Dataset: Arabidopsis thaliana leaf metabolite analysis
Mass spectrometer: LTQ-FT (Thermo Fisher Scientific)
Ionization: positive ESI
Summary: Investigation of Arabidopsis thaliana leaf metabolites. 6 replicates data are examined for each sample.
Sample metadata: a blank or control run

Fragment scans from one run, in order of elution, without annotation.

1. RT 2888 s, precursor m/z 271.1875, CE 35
241.964:100 204.239:51 206.174:17 229.126:14 253.128:14 244.860:13 179.086:12 168.033:11 178.158:10 176.167:10 262.853:8 119.102:8 242.837:8 157.137:6

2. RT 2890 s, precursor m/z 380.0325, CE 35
309.966:100 311.995:75 311.095:45 312.992:7

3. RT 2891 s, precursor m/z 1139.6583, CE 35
1081.525:100 1082.560:53 1121.674:39 1122.599:21 1079.629:8 1119.641:4

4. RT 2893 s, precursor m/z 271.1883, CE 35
241.907:100 204.040:57 229.031:44 242.845:31 206.163:30 253.185:17 204.999:16 166.896:15 228.166:15 166.083:14 254.188:10 233.188:9 246.725:8 169.026:8

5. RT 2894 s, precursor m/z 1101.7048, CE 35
665.237:100 1043.378:32 1083.503:29 666.425:28 647.301:22 892.374:14 607.360:13 485.196:13 1084.522:11 486.252:9 648.286:8 1044.620:7 632.183:6 834.245:6

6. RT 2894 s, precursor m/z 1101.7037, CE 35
665.316:100 1043.368:35 1083.644:22 647.211:19 666.283:19 485.245:14 1084.666:13 892.333:11 1044.430:9 486.250:8 1082.807:7 607.245:6 648.328:5 859.336:5

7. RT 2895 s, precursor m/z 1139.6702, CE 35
1081.590:100 1082.605:53 1121.611:33 1122.599:24 1079.674:8

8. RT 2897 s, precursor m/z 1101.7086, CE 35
665.292:100 1043.436:41 1083.593:25 647.276:21 666.332:20 892.396:11 1084.585:10 485.284:10 607.373:9 486.335:7 891.532:6 834.407:6 1044.486:5 648.383:5

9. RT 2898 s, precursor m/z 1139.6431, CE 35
1081.547:100 1082.576:55 1121.528:38 1122.595:20 1079.596:9

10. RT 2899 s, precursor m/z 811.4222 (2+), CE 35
737.036:100 736.280:81 680.017:72 722.602:28 788.195:28 1164.564:23 1165.525:19 801.714:19 680.935:17 666.107:17 737.981:12 1221.630:11 1065.510:11 793.415:9

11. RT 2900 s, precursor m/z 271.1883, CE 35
242.037:100 204.086:41 229.933:19 228.849:18 262.772:16 244.978:15 206.174:15 243.885:11 242.947:9 231.199:9 205.094:7 254.125:7 134.991:7 227.046:7

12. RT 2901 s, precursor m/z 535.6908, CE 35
489.134:100 499.114:89 516.272:89 491.334:89 518.873:88 510.095:85 488.248:81 490.067:51 517.225:49 485.526:46 280.940:45 502.496:45 525.563:43 519.728:37
